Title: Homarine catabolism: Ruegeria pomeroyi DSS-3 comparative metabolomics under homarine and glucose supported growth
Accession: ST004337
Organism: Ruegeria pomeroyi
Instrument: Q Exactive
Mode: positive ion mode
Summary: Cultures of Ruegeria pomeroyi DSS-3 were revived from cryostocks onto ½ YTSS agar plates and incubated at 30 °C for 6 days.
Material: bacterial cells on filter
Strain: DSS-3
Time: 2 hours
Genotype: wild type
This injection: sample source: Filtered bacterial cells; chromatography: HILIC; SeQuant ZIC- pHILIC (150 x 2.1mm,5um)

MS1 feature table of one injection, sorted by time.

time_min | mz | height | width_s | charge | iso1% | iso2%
11.89 | 744.1287 | 3.8e4 | 8 | - | - | -
11.89 | 91.0507 | 3.8e4 | 141 | - | - | -
11.89 | 69.0342 | 3.4e4 | 12 | - | - | -
11.89 | 184.0580 | 2.4e4 | 11 | - | - | -
11.89 | 370.1836 | 2.1e4 | 4 | - | - | -
11.89 | 68.0502 | 2.0e4 | 10 | - | - | -
11.89 | 114.0553 | 1.7e4 | 7 | - | - | -
11.90 | 375.1390 | 5.8e4 | 12 | - | - | -
11.90 | 399.1275 | 4.0e4 | 10 | - | - | -
11.90 | 105.0682 | 2.1e4 | 16 | - | - | -
11.90 | 336.1496 | 2.0e4 | 9 | - | - | -
11.90 | 101.0602 | 1.8e4 | 21 | - | - | -
11.90 | 154.0166 | 1.8e4 | 5 | - | - | -
11.90 | 156.0768 | 1.8e4 | 15 | - | - | -
11.92 | 488.2014 | 9.9e4 | 9 | - | - | -
11.92 | 280.1026 | 4.0e4 | 11 | - | - | -
11.92 | 178.0710 | 1.8e4 | 10 | - | - | -
11.92 | 384.3582 | 1.7e4 | 55 | - | - | -
11.93 | 60.0582 | 1.7e5 | 5 | - | - | -
11.93 | 106.0529 | 2.8e4 | 24 | - | - | -
11.93 | 136.9709 | 2.4e4 | 120 | - | - | -
11.93 | 193.1336 | 1.7e4 | 31 | - | - | -
11.95 | 532.1656 | 6.7e4 | 10 | - | - | -
11.95 | 108.0811 | 5.2e4 | 329 | - | - | -
11.95 | 127.0728 | 3.8e4 | 143 | - | - | -
11.95 | 559.1642 | 2.6e4 | 6 | - | - | -
11.95 | 230.2478 | 2.2e4 | 27 | - | - | -
11.95 | 154.1226 | 1.9e4 | 21 | - | - | -
11.95 | 235.0805 | 1.8e4 | 46 | - | - | -
11.95 | 185.1280 | 1.8e4 | 38 | - | - | -
11.95 | 164.0069 | 1.8e4 | 47 | - | - | -
11.96 | 183.0264 | 1.3e5 | 9 | - | - | -
11.96 | 74.0244 | 8.3e4 | 15 | - | - | -
11.96 | 84.0580 | 3.4e4 | 19 | - | - | -
11.96 | 157.0608 | 2.9e4 | 10 | - | - | -
11.96 | 175.0714 | 2.5e4 | 15 | - | - | -
11.98 | 161.0185 | 4.2e4 | 10 | - | - | -
11.98 | 205.0084 | 3.9e4 | 11 | - | - | -
11.98 | 263.1239 | 2.2e4 | 12 | - | - | -
11.98 | 319.0447 | 1.9e4 | 15 | - | - | -
